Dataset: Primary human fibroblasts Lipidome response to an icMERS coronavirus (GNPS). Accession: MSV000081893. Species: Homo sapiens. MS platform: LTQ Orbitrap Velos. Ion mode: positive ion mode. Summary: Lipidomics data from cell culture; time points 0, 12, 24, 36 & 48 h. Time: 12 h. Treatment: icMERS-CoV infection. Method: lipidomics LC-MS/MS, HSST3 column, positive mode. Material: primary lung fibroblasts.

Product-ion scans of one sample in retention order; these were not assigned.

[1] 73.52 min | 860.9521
843.9773: 100%; 843.0269: 35%; 842.3003: 5%; 650.8258: 4%; 844.6111: 4%; 300.3574: 3%; 825.1249: 3%; 576.7985: 3%; 825.9363: 3%; 828.9816: 2%; 608.6125: 2%

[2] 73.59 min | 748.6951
184.0731: 100%; 300.3279: 7%; 385.2738: 5%; 185.0754: 5%; 272.2942: 5%; 97.1015: 4%; 356.3840: 4%; 179.7839: 3%; 646.7059: 3%; 109.1006: 3%; 660.3345: 3%; 576.6511: 3%; 224.9218: 2%; 518.6584: 2%; 431.4541: 2%; 131.8640: 2%; 538.5093: 2%; 93.8661: 2%

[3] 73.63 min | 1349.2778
1332.5094: 100%; 1290.4297: 28%; 1318.4009: 14%; 1314.4568: 14%; 723.9241: 13%; 767.9960: 12%; 1291.4640: 9%; 1292.5380: 8%; 1276.6219: 8%; 738.8692: 8%; 722.7115: 7%; 1334.5535: 7%; 1108.6414: 6%; 736.9470: 6%; 1295.6191: 6%; 1315.3474: 6%; 711.8716: 6%; 765.9220: 6%; 739.7848: 5%; 1234.2815: 5%; 1320.0571: 5%; 1296.5118: 5%; 1275.6216: 5%; 981.0131: 5%; 1076.2264: 5%; 394.4593: 5%; 1346.6642: 4%; 1056.3994: 4%

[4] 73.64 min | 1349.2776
1331.6091: 100%; 1330.9155: 36%; 722.8417: 25%; 1289.5687: 24%; 737.8290: 17%; 1313.6002: 15%; 765.9694: 13%; 1332.5582: 13%; 736.9764: 13%; 738.7544: 12%; 1305.7117: 11%; 1260.3552: 10%; 1319.6266: 10%; 709.9234: 10%; 605.6937: 9%; 1222.4906: 9%; 1306.4821: 9%; 1233.4451: 8%; 1303.3906: 7%; 1309.6407: 7%; 1261.6334: 6%; 1161.2983: 6%; 1081.4486: 6%; 694.7970: 6%; 999.2595: 6%; 608.6411: 6%; 596.6421: 6%; 946.7601: 5%

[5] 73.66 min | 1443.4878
807.9388: 100%; 836.0231: 71%; 1427.0380: 59%; 835.0408: 48%; 1426.2640: 42%; 806.9238: 40%; 1408.6805: 25%; 863.9277: 22%; 779.0129: 22%; 863.0026: 21%; 1356.8368: 19%; 820.9742: 19%; 823.0680: 18%; 779.9717: 18%; 1384.6901: 18%; 1427.9484: 18%; 849.0682: 15%; 822.0488: 14%; 818.9408: 14%; 836.9891: 14%; 1383.8408: 14%; 1193.1243: 13%; 808.7153: 12%; 1358.0103: 12%; 1386.7262: 12%; 833.9744: 12%; 866.9601: 11%; 838.0321: 11%

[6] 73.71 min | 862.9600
862.9722: 100%; 171.1127: 8%; 844.9270: 6%; 184.0722: 5%; 124.1132: 4%; 203.1393: 4%; 843.9374: 3%; 356.3854: 3%; 616.7486: 2%; 115.0515: 2%; 357.6591: 2%; 125.9973: 2%; 660.6711: 2%; 213.1673: 2%; 334.0724: 2%; 95.0873: 2%; 797.1157: 2%; 94.9428: 2%; 127.0399: 2%; 104.8661: 2%; 138.0346: 2%; 219.7931: 2%

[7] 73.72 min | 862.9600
846.0409: 100%; 845.2102: 43%; 844.1005: 19%; 802.9637: 3%; 534.7992: 3%; 372.4224: 3%; 804.8052: 2%; 563.7681: 2%; 549.8325: 2%

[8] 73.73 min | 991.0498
109.1013: 100%; 717.6684: 94%; 691.6636: 87%; 115.0755: 83%; 95.0861: 76%; 689.6425: 71%; 605.5506: 61%; 97.1010: 59%; 579.5328: 53%; 123.1163: 52%; 577.5225: 49%; 111.1166: 48%; 137.1325: 44%; 973.0154: 43%; 179.9743: 37%; 710.5234: 35%; 109.8865: 35%; 545.0121: 35%; 413.8604: 34%; 738.7324: 33%; 557.5018: 33%; 561.4684: 31%; 932.9607: 30%

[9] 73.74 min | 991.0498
689.7616: 100%; 717.7922: 71%; 691.7754: 66%; 605.6702: 55%; 577.6274: 51%; 579.6479: 47%; 973.0884: 15%; 974.1554: 15%; 663.8500: 8%; 607.6863: 7%; 661.7760: 6%; 719.8944: 5%; 690.5818: 5%; 703.8365: 5%; 591.7030: 4%; 731.9399: 3%; 926.1565: 3%; 551.5919: 3%; 745.9076: 3%; 578.5403: 3%; 633.8289: 2%; 635.7572: 2%; 604.8574: 2%; 956.2522: 2%; 677.9268: 2%; 523.7008: 2%; 634.7471: 2%; 930.9087: 2%

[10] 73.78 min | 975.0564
958.1860: 100%; 940.1921: 83%; 957.2397: 48%; 922.1771: 23%; 956.3107: 8%; 914.9498: 6%; 899.2046: 6%; 939.1267: 6%; 701.8252: 6%; 675.6694: 5%; 561.5007: 4%; 900.2313: 4%; 917.1390: 4%; 619.7443: 4%; 915.8660: 4%; 943.1967: 3%; 912.1555: 3%; 919.3322: 3%; 703.9353: 3%; 217.1255: 3%; 651.6967: 3%; 958.8967: 3%; 789.5692: 3%; 673.8549: 2%; 944.4751: 2%; 895.9866: 2%; 647.8362: 2%; 650.8149: 2%

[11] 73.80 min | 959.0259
924.1110: 100%; 942.1631: 29%; 941.2145: 18%; 906.1626: 12%; 885.1798: 4%; 940.1990: 4%; 659.8423: 2%

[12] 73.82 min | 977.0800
959.2224: 100%; 942.1738: 12%; 941.1638: 11%; 960.1476: 7%; 958.1979: 5%; 677.7354: 4%; 703.8806: 4%; 705.8340: 4%; 691.7979: 2%; 675.7921: 2%; 921.9518: 2%

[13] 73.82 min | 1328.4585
665.7360: 100%; 666.7395: 49%; 664.7321: 49%; 352.3935: 21%; 353.3968: 14%; 647.7258: 9%; 646.7223: 4%; 648.7289: 4%; 356.3883: 3%; 354.4002: 3%

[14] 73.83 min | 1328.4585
665.8925: 100%; 664.9312: 51%; 666.8370: 50%; 667.6387: 2%

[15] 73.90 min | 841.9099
824.0205: 100%; 715.9741: 11%; 786.0061: 10%; 757.9614: 10%; 659.8321: 10%; 589.8033: 10%; 603.7577: 9%; 687.8514: 9%; 673.8387: 9%; 772.0643: 9%; 561.7706: 8%; 631.8281: 8%; 645.8681: 8%; 701.9611: 8%; 730.0288: 7%; 491.6927: 7%; 519.7101: 7%; 824.9440: 7%; 505.5959: 7%; 547.7557: 7%; 744.0264: 6%; 617.8992: 6%; 449.6613: 5%; 533.7017: 5%; 815.1404: 4%; 575.8494: 4%; 517.7745: 4%; 806.0427: 4%

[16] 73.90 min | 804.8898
804.8882: 100%; 300.3257: 39%; 296.3309: 9%; 282.3153: 4%; 786.8776: 4%; 272.2945: 4%; 301.3292: 3%; 328.3571: 2%; 356.3885: 2%; 787.8804: 1%; 244.2634: 1%; 184.0731: 1%

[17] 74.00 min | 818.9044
802.0211: 100%; 801.1909: 41%; 356.4254: 7%; 300.3029: 6%; 800.4545: 6%; 562.6799: 5%; 773.0294: 4%; 534.6952: 4%; 758.7588: 3%; 184.1276: 3%; 580.9258: 2%; 803.0608: 2%

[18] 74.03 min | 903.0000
886.0698: 100%; 885.2135: 43%; 603.6516: 17%; 884.1580: 7%; 868.1559: 7%; 650.8314: 5%; 844.0621: 4%; 867.2676: 3%; 601.6975: 3%; 605.7519: 3%; 845.1270: 2%; 211.0937: 2%; 547.6226: 2%

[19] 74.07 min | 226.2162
167.1599: 100%; 166.1792: 42%; 86.0992: 42%; 208.1339: 34%; 150.1256: 23%; 209.1979: 20%; 168.0590: 11%; 155.1907: 10%; 169.1681: 4%; 154.1518: 3%; 152.1649: 3%; 139.9604: 3%; 136.1232: 2%; 142.1591: 2%

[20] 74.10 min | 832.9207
816.0236: 100%; 815.0396: 55%; 355.0995: 17%; 356.3978: 13%; 772.9583: 6%; 786.8121: 5%; 814.2980: 5%; 577.0719: 5%; 281.0297: 4%; 690.8875: 3%; 563.7278: 3%; 799.1632: 3%; 775.3275: 3%; 311.7641: 3%; 363.4345: 3%; 552.7980: 3%; 816.9579: 3%; 503.2607: 2%; 703.0856: 2%; 566.7057: 2%; 510.5809: 2%; 251.2242: 2%; 637.2792: 2%; 370.2306: 2%; 692.7783: 2%; 700.6547: 2%

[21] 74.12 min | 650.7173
328.3902: 100%; 356.4314: 13%; 370.4385: 6%; 329.0513: 4%; 300.3692: 3%; 632.7829: 3%; 338.3968: 3%; 594.7305: 2%

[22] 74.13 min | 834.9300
816.9390: 100%; 817.9404: 98%; 680.9091: 42%; 356.2400: 33%; 355.1573: 18%; 774.9076: 16%; 799.8807: 15%; 563.6068: 14%; 357.1308: 13%; 535.6642: 10%; 776.7828: 9%; 798.7273: 8%; 745.5505: 8%; 788.8953: 7%; 746.9520: 6%; 635.4388: 6%; 567.8289: 6%; 576.7112: 6%; 520.6628: 5%; 638.9339: 5%; 636.9962: 5%; 579.1526: 5%; 184.0449: 5%; 328.3979: 5%; 564.6997: 5%; 554.7538: 5%; 505.2146: 4%; 730.8690: 4%

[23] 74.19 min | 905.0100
888.1094: 100%; 887.2042: 35%; 605.6962: 15%; 603.6627: 9%; 886.3086: 9%; 577.7287: 6%; 604.7640: 4%; 845.2865: 4%; 356.4161: 3%; 372.4400: 3%; 651.8945: 3%; 631.7592: 2%

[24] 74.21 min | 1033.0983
115.0755: 100%; 1015.0493: 78%; 204.1008: 58%; 220.1320: 49%; 336.8647: 47%; 370.0219: 47%; 752.4776: 47%; 174.1490: 46%; 666.3882: 46%; 970.6450: 46%; 356.3291: 45%; 587.0261: 45%; 106.8963: 44%; 124.0871: 43%; 97.9589: 43%; 237.8794: 42%; 561.1757: 39%

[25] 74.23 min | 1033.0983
1015.2821: 100%; 1000.0818: 41%; 980.1172: 32%; 968.2357: 31%; 998.3380: 29%; 1016.0515: 25%; 997.1523: 15%; 759.8643: 13%; 731.8818: 11%; 973.0568: 11%; 977.1940: 11%; 970.2177: 10%; 983.9934: 10%; 966.3143: 9%; 969.4065: 9%; 761.2095: 8%; 950.3254: 8%; 926.3148: 8%; 900.1218: 7%; 1014.5796: 7%; 947.1663: 7%; 945.2437: 7%; 961.2214: 6%; 836.9105: 6%; 775.8403: 6%; 1006.3080: 6%; 962.2499: 6%; 932.0219: 6%

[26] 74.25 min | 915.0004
898.1249: 100%; 897.1201: 77%; 880.2531: 46%; 817.0651: 17%; 857.1620: 12%; 879.1427: 12%; 873.0304: 10%; 896.2410: 8%; 859.0651: 7%; 883.1716: 7%; 855.1284: 6%; 646.8104: 6%; 831.1365: 5%; 789.0392: 5%; 630.8517: 5%; 536.8715: 4%; 452.6514: 4%; 590.7958: 4%; 592.8289: 4%; 774.9662: 4%; 881.2085: 4%; 899.0939: 3%; 578.7650: 3%; 858.1060: 3%; 746.9758: 3%; 606.8020: 3%; 865.1772: 3%; 841.1414: 3%

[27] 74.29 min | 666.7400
648.0607: 100%; 648.9669: 6%

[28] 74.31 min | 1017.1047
999.1754: 100%; 1000.1731: 86%; 982.3107: 35%; 981.1393: 20%; 961.2012: 18%; 964.2803: 15%; 661.7750: 15%; 957.1284: 14%; 688.8014: 11%; 717.8536: 11%; 689.8064: 10%; 660.8448: 8%; 603.6378: 8%; 715.8470: 8%; 929.0983: 7%; 863.4083: 7%; 941.2986: 7%; 943.7753: 6%; 778.9663: 6%; 719.9274: 6%; 676.9800: 6%; 630.8020: 5%; 370.3898: 5%; 920.0851: 5%; 605.5927: 5%; 974.9763: 5%; 633.8715: 5%; 971.1241: 4%

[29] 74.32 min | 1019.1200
605.5596: 100%; 278.3221: 76%; 719.6829: 72%; 852.3003: 62%; 109.1019: 61%; 252.2720: 58%; 238.7262: 56%; 185.1927: 55%; 107.0036: 54%; 339.3114: 54%; 212.9908: 48%

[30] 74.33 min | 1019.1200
1001.2683: 100%; 717.7831: 59%; 719.8295: 42%; 605.6702: 42%; 1002.2948: 23%; 745.8691: 22%; 689.7539: 11%; 691.7875: 9%; 983.2211: 9%; 984.2043: 9%; 607.6696: 8%; 964.1564: 8%; 773.9855: 5%; 577.7372: 5%; 579.6683: 4%; 970.2145: 4%; 633.7744: 4%; 759.9456: 4%; 523.5696: 4%; 958.9801: 3%; 606.6590: 3%; 661.8569: 3%; 718.7516: 3%; 966.4283: 3%; 731.8556: 3%; 945.6700: 2%; 620.9005: 2%; 963.3154: 2%

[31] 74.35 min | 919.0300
902.1156: 100%; 901.2424: 65%; 884.1937: 16%; 900.4851: 9%; 858.7311: 8%; 859.6918: 8%; 667.5138: 7%; 882.9420: 7%; 860.7747: 5%; 831.0103: 4%; 821.3523: 4%; 790.1165: 4%; 733.4510: 4%; 563.6359: 4%; 902.9095: 4%; 883.5879: 4%; 844.8759: 3%; 825.0765: 3%; 595.7871: 3%; 592.6939: 3%; 887.2511: 3%; 562.7856: 3%; 559.3887: 3%; 811.4719: 3%; 818.7280: 3%; 749.5780: 3%; 619.7366: 3%; 245.1873: 3%

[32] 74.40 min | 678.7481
300.3716: 100%; 272.3310: 65%; 661.7616: 18%; 660.9077: 17%; 338.4164: 7%; 548.7310: 6%; 590.9095: 4%; 314.3460: 3%; 282.3323: 3%; 524.7266: 3%; 520.6767: 2%; 464.6930: 2%

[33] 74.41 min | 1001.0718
538.5870: 100%; 184.0723: 96%; 111.1169: 94%; 437.6666: 57%; 480.9745: 52%; 320.2929: 48%; 983.0324: 47%; 241.0267: 47%; 931.4027: 46%; 181.9327: 46%; 819.8950: 45%; 99.1185: 41%; 382.7372: 40%

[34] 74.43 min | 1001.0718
966.2456: 100%; 983.2477: 52%; 984.2114: 26%; 965.4045: 14%; 927.1794: 13%; 948.1953: 12%; 676.9357: 7%; 967.5294: 5%; 941.0049: 4%; 538.7498: 4%; 943.2301: 3%; 969.1996: 3%; 985.1039: 2%; 939.7345: 2%; 693.4508: 2%

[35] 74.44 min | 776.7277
184.0731: 100%; 300.3256: 35%; 520.5805: 16%; 272.2947: 16%; 730.7753: 16%; 385.2734: 15%; 296.3299: 12%; 492.5485: 11%; 282.3155: 10%; 268.2990: 8%; 776.7332: 7%; 758.8492: 6%; 185.0770: 6%; 576.6380: 5%; 392.2899: 4%; 270.3185: 4%; 254.2842: 4%; 271.3178: 3%; 133.0860: 3%; 720.7958: 3%; 123.1168: 3%; 186.0781: 3%; 240.2712: 3%; 341.4006: 2%; 198.8538: 2%; 124.9736: 2%; 356.3547: 2%; 330.0780: 2%

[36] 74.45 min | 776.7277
759.8792: 100%; 758.8976: 55%; 369.4280: 39%; 392.3333: 38%; 520.6919: 20%; 492.6519: 15%; 731.0160: 13%; 758.2144: 12%; 385.3347: 11%; 591.7661: 9%; 300.3675: 8%; 716.8916: 7%; 741.8857: 7%; 576.9203: 6%; 721.0798: 5%; 390.3918: 5%; 740.9043: 5%; 184.1443: 4%; 688.8743: 4%; 387.3597: 3%; 718.7349: 3%; 760.9473: 3%; 604.8401: 3%; 732.0000: 3%; 742.8027: 3%; 660.7692: 3%; 663.8673: 3%; 664.7584: 3%

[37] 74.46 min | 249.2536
132.1381: 100%; 118.1225: 38%

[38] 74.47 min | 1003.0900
184.0735: 100%; 997.6924: 30%; 106.9013: 28%; 881.6509: 25%; 735.0485: 25%; 367.3509: 24%; 637.5386: 24%; 251.0878: 22%

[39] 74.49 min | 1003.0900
986.2657: 100%; 968.2261: 73%; 985.1793: 55%; 967.5927: 25%; 929.2891: 11%; 950.2386: 10%; 947.1852: 7%; 942.9738: 7%; 678.9435: 5%; 973.5490: 5%; 961.3776: 4%; 686.9017: 4%; 890.9326: 4%; 927.2819: 4%; 917.0751: 4%; 652.9161: 3%; 873.1685: 3%; 882.8575: 3%; 539.7877: 3%; 926.1956: 3%; 919.1934: 3%; 800.8195: 3%; 536.5050: 3%; 704.4414: 3%; 966.2246: 3%; 729.6984: 3%; 620.1440: 3%; 775.6993: 2%

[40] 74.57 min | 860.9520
844.0442: 100%; 843.1263: 22%; 300.3042: 3%; 842.0616: 3%; 815.0802: 3%

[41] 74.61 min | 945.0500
928.1689: 100%; 927.2985: 37%; 926.4973: 14%; 910.1127: 7%; 676.9341: 4%; 908.9678: 4%; 885.2629: 3%; 650.7556: 3%; 674.7009: 3%; 887.1836: 3%; 886.1064: 3%; 620.7930: 2%

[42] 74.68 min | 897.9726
880.0691: 100%; 871.2637: 13%; 772.0177: 12%; 828.0784: 12%; 603.7039: 10%; 881.0638: 10%; 814.1067: 10%; 757.8666: 10%; 575.7076: 9%; 673.8693: 9%; 842.1448: 9%; 631.8021: 9%; 701.9565: 8%; 645.8278: 8%; 715.9926: 8%; 729.9727: 8%; 687.9294: 8%; 533.7190: 7%; 617.8029: 7%; 800.1820: 7%; 519.7233: 7%; 561.6146: 7%; 589.7365: 7%; 659.8451: 7%; 505.6826: 6%; 351.3897: 6%; 840.1221: 6%; 547.6213: 6%

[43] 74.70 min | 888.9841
872.0636: 100%; 871.0646: 70%; 828.9834: 11%; 870.2135: 10%; 854.1852: 10%; 857.1722: 8%; 853.1627: 8%; 855.0914: 8%; 831.1497: 7%; 562.7571: 5%; 843.2161: 5%; 589.9082: 4%; 622.8197: 4%; 595.7604: 4%; 576.7878: 4%; 814.9165: 3%; 815.7778: 3%; 605.6313: 3%; 577.9059: 3%; 618.8561: 3%; 650.8779: 3%; 829.9612: 3%; 880.4075: 3%; 548.8136: 3%; 603.6826: 3%; 632.8893: 3%; 872.8752: 3%; 800.2225: 3%

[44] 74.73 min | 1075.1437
1028.0002: 100%; 1057.1820: 85%; 1058.2128: 40%; 998.0251: 32%; 1040.3558: 20%; 1010.2487: 17%; 1022.3199: 16%; 1039.1567: 15%; 987.1750: 13%; 1015.9926: 11%; 1014.9855: 9%; 717.8486: 9%; 800.8043: 9%; 1029.1212: 9%; 773.8977: 9%; 1019.3256: 8%; 1004.4445: 8%; 1012.3148: 8%; 718.9623: 8%; 1024.2347: 7%; 984.2876: 7%; 990.2083: 6%; 1005.3549: 6%; 1033.1376: 6%; 519.7513: 6%; 767.5040: 6%; 829.7582: 6%; 884.9608: 6%

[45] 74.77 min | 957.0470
939.1716: 100%; 940.1562: 99%; 922.2408: 57%; 921.1337: 19%; 859.0377: 14%; 899.1918: 13%; 938.0699: 11%; 915.1344: 11%; 901.1273: 8%; 896.9895: 7%; 907.2581: 6%; 925.2145: 6%; 873.0157: 6%; 927.4856: 6%; 732.9807: 5%; 632.8201: 4%; 923.1550: 4%; 817.1010: 4%; 883.0619: 4%; 831.0292: 4%; 340.3039: 4%; 920.1882: 4%; 619.6879: 3%; 746.9801: 3%; 869.1814: 3%; 816.1396: 3%; 895.9480: 3%; 578.7275: 3%

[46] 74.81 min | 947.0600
930.1248: 100%; 929.2494: 37%; 928.3560: 6%; 887.0258: 3%; 884.1901: 3%; 888.2865: 3%; 911.4695: 2%

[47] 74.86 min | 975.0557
958.1674: 100%; 957.0895: 9%; 940.1923: 6%; 958.9625: 3%

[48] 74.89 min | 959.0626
942.1890: 100%; 941.3429: 87%; 924.2332: 28%; 940.2418: 14%; 923.2390: 9%; 899.1383: 8%; 631.6799: 5%; 603.7831: 5%; 901.1135: 5%; 659.8203: 4%; 906.0133: 4%; 900.1334: 4%; 927.1807: 3%; 687.8807: 3%; 861.1707: 3%; 774.1622: 3%; 454.3867: 3%; 675.6604: 2%; 898.1677: 2%; 897.0631: 2%; 860.2668: 2%; 911.8199: 2%; 590.9531: 2%

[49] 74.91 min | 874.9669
858.0542: 100%; 857.0552: 49%; 575.7123: 5%; 577.7058: 4%; 562.7471: 4%; 590.7653: 4%; 689.8698: 4%; 618.7590: 4%; 839.9688: 3%; 184.1217: 3%; 603.8077: 2%; 591.7327: 2%

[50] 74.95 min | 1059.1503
1042.2714: 100%; 1041.4021: 89%; 1024.3619: 62%; 1023.4498: 16%; 1000.2686: 16%; 999.2059: 16%; 1006.3314: 14%; 1040.7400: 13%; 1043.1191: 10%; 1027.2659: 9%; 1025.4557: 8%; 1001.3376: 7%; 1026.0919: 6%; 975.8905: 6%; 838.0354: 6%; 985.4359: 5%; 753.7592: 5%; 935.9656: 5%; 819.7480: 4%; 948.0623: 4%; 1003.3044: 4%; 850.1624: 4%; 1017.3585: 4%; 1013.2089: 4%; 787.9558: 4%; 791.0842: 4%; 926.8269: 4%; 986.1600: 4%

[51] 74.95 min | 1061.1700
123.1163: 100%; 255.9722: 69%; 352.1770: 69%; 179.1750: 67%; 647.9050: 66%; 157.9398: 65%; 281.1293: 65%; 495.9109: 65%; 530.1526: 65%; 202.1533: 62%; 631.9059: 61%; 114.8644: 60%; 164.0763: 56%
